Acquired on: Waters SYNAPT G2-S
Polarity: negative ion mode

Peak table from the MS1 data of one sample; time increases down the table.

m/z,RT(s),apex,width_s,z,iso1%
584.804,784,1.1e3,113,-,-
599.092,784,4.3e2,48,-,-
381.156,784,3.8e2,37,-,-
377.163,784,2.7e2,37,-,-
380.159,789,9.9e2,49,-,-
132.900,789,4.5e2,32,-,-
307.196,789,4.2e2,17,-,-
426.260,789,3.9e2,23,-,-
351.221,793,1.1e3,20,-,-
183.012,793,9.0e2,44,-,-
280.908,793,8.3e2,57,-,-
447.144,793,7.6e2,40,-,-
515.131,793,7.5e2,40,-,-
570.830,793,7.4e2,25,-,-
778.738,793,7.3e2,53,-,-
820.712,793,6.9e2,25,1,61
314.170,793,6.0e2,53,-,-
128.959,793,6.0e2,17,-,-
738.746,793,5.6e2,28,-,-
406.854,793,5.4e2,81,-,-
265.951,793,5.4e2,25,-,-
349.912,793,5.0e2,33,-,-
125.929,793,4.5e2,37,-,-
324.890,793,4.3e2,37,-,-
350.894,793,4.3e2,65,-,-
395.126,793,4.1e2,37,-,-
667.079,793,4.1e2,37,-,-
583.118,793,4.1e2,33,-,-
642.765,793,4.0e2,28,-,-
353.199,793,3.7e2,29,-,-
138.020,793,3.4e2,37,-,-
735.063,793,3.2e2,33,-,-
501.859,793,3.1e2,37,-,-
819.028,793,1.9e2,37,-,-
652.791,797,1.5e3,28,-,-
736.752,797,1.5e3,20,-,-
762.763,797,1.4e3,17,-,-
622.842,797,1.2e3,17,-,-
129.976,797,1.2e3,73,-,-
432.857,797,1.1e3,12,-,-
694.777,797,1.1e3,25,-,-
638.818,797,1.0e3,17,-,-
758.820,797,9.3e2,12,-,-
848.723,797,9.3e2,17,-,-
322.893,797,8.8e2,133,-,-
626.788,797,8.6e2,17,-,-
554.855,797,8.5e2,17,-,-
722.778,797,8.3e2,20,-,-
486.869,797,8.2e2,17,-,-
710.749,797,7.8e2,32,-,-
474.842,797,7.8e2,57,-,-
542.828,797,7.5e2,25,-,-
418.882,797,7.3e2,17,-,-
469.902,797,7.0e2,20,-,-
668.765,797,6.6e2,20,-,-
402.909,797,5.6e2,20,-,-
333.926,797,5.4e2,28,-,-
266.933,797,5.4e2,17,-,-
612.815,797,5.3e2,17,-,-
752.728,797,4.9e2,32,-,-
596.841,797,4.4e2,25,-,-
794.709,797,4.3e2,57,-,-
197.963,797,4.3e2,32,-,-
444.890,797,3.6e2,25,-,-
831.763,797,3.3e2,28,-,-
337.206,797,3.2e2,49,-,-
544.824,801,6.3e2,20,-,-
114.989,805,1.1e3,17,-,-
149.995,809,1.1e3,53,-,-
132.868,809,9.9e2,25,-,-
200.881,809,9.1e2,17,-,-
280.621,813,1.4e3,21,-,-
168.989,813,1.1e3,25,-,-
184.876,813,6.2e2,28,-,-
166.924,813,4.6e2,20,-,-
245.067,818,9.0e2,16,-,-
134.865,818,8.6e2,32,-,-
326.903,818,5.1e2,36,-,-
232.058,818,4.0e2,16,-,-
336.857,818,2.7e2,32,-,-
287.611,818,2.6e2,16,-,-
227.894,818,2.1e2,41,-,-
543.789,818,1.8e2,40,-,-
307.855,821,1.2e3,45,-,-
150.915,821,8.7e2,49,-,-
263.866,821,7.9e2,23,-,-
173.871,821,7.5e2,20,-,-
229.874,821,6.9e2,48,-,-
225.897,821,6.2e2,33,-,-
217.860,821,5.3e2,23,-,-
308.863,821,5.1e2,28,-,-
550.797,821,4.7e2,31,-,-
339.827,821,4.1e2,31,-,-
329.836,821,4.0e2,28,-,-
375.843,821,3.8e2,49,-,-
416.845,821,3.8e2,23,-,-
148.900,821,3.6e2,51,-,-
311.833,821,3.6e2,15,-,-
475.802,821,3.5e2,32,-,-
241.908,821,3.1e2,28,-,-
